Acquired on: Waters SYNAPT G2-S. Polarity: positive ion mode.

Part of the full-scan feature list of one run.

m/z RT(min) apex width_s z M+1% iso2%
130.0865 0.63 7.7e3 12 - - -
175.1194 0.71 6.7e3 14 - - -
144.1023 0.77 6.8e4 17 - - -
365.1047 0.77 2.8e4 17 - - -
118.0866 0.77 1.8e4 17 - - -
236.9982 1.00 2.4e4 20 - - -
132.9874 1.00 7.1e3 16 - - -
215.0163 1.05 2.1e5 17 1 6 1
393.9818 1.05 4.7e4 17 1 16 -
201.9559 1.05 3.9e4 20 1 8 -
423.0070 1.05 1.3e4 12 - - -
375.0528 1.05 1.2e4 20 1 14 -
437.9720 1.05 9.0e3 17 - - -
415.9635 1.05 8.6e3 17 - - -
130.0501 1.05 7.5e3 29 - - -
440.9800 1.05 6.6e3 12 - - -
307.0830 1.05 6.4e3 20 2 25 -
153.0659 1.53 7.8e3 16 - - -
160.0760 1.58 7.7e3 15 - - -
173.0786 1.80 7.0e3 13 - - -
261.1312 1.94 2.4e5 16 - - -
120.0811 1.94 6.9e4 16 - - -
426.4826 2.00 1.2e5 21 - - -
568.3071 2.00 1.2e5 17 3 93 -
426.7332 2.00 1.1e5 17 - - -
497.5901 2.00 7.8e4 21 - - -
535.2843 2.00 4.6e4 17 - - -
187.1077 2.00 1.0e4 21 - - -
520.2962 2.00 8.3e3 13 - - -
188.0710 2.07 9.5e4 30 - - -
146.0604 2.07 4.8e4 21 - - -
498.2577 2.07 2.9e4 21 - - -
144.0809 2.07 1.7e4 30 - - -
118.0654 2.07 1.3e4 54 - - -
132.1022 2.15 1.0e4 16 - - -
638.3168 2.15 9.9e3 18 - - -
546.2725 2.15 8.2e3 26 - - -
166.0865 2.15 7.9e3 34 - - -
162.0551 2.21 7.7e3 23 - - -
225.1099 2.21 7.5e3 21 - - -
700.3503 2.30 8.9e3 18 - - -
662.3048 2.36 5.0e4 14 - - -
133.0861 2.36 1.8e4 34 - - -
177.1122 2.36 1.4e4 17 - - -
608.3125 2.36 8.8e3 42 1 31 -
239.0885 2.44 9.6e3 30 - - -
583.3091 2.44 8.7e3 35 - - -
534.6022 2.44 6.3e3 21 - - -
283.1145 2.50 1.0e4 17 - - -
215.1251 2.50 8.2e3 12 - - -
481.2602 2.57 9.5e5 12 - - -
209.0782 2.57 6.3e5 12 - - -
285.1304 2.57 4.6e4 12 1 14 -
227.1275 2.57 7.7e3 26 - - -
151.0756 2.57 7.7e3 12 - - -
333.1874 2.65 1.9e4 14 - - -
669.9372 2.71 2.7e4 17 - - -
670.1380 2.71 2.7e4 14 - - -
670.3398 2.71 1.8e4 29 - - -
669.7365 2.71 1.3e4 14 - - -
837.4186 2.71 7.9e3 14 - - -
271.1147 2.79 3.1e4 17 - - -
377.2134 2.85 1.4e4 12 - - -
201.1234 2.85 8.8e3 21 - - -
583.2935 2.85 6.4e3 17 - - -
762.3774 2.93 1.3e4 16 - - -
599.3374 2.99 5.1e5 12 - - -
303.1772 2.99 7.1e3 17 - - -
253.1043 2.99 6.8e3 12 - - -
241.1044 3.05 1.0e5 21 - - -
667.8353 3.14 2.1e4 17 2 66 -
627.6807 3.14 1.7e4 17 - - -
421.2397 3.14 6.5e3 17 - - -
626.2973 3.14 6.4e3 29 2 59 -
607.2927 3.20 6.3e3 29 - - -
347.2034 3.28 9.9e3 20 1 14 -
120.0808 3.28 9.0e3 20 - - -
241.1049 3.42 2.0e5 12 1 9 -
257.0692 3.42 9.5e3 29 - - -
499.1906 3.42 6.6e3 16 - - -
130.0653 3.54 1.1e4 32 - - -
273.1673 3.54 6.9e3 15 1 14 -
391.2297 3.62 8.8e3 24 1 19 -
612.5811 3.68 8.1e3 12 - - -
223.0944 3.76 1.2e4 13 - - -
512.5768 3.89 3.5e4 24 3 83 -
546.2866 4.23 1.7e4 13 - - -
546.0354 4.23 1.4e4 17 - - -
185.1150 4.23 9.6e3 17 - - -
689.3697 4.29 1.1e5 12 3 112 -
517.5297 4.29 8.2e4 12 - - -
517.2792 4.29 6.9e4 12 - - -
690.3716 4.29 3.2e4 12 - - -
640.3334 4.29 1.7e4 12 2 71 -
549.1823 4.29 1.7e4 17 1 21 59
527.2749 4.29 1.4e4 12 - - -
690.7057 4.29 1.3e4 12 - - -
179.0640 4.29 7.3e3 12 - - -
215.1276 4.37 5.2e4 12 - - -
157.0855 4.37 8.7e3 20 - - -
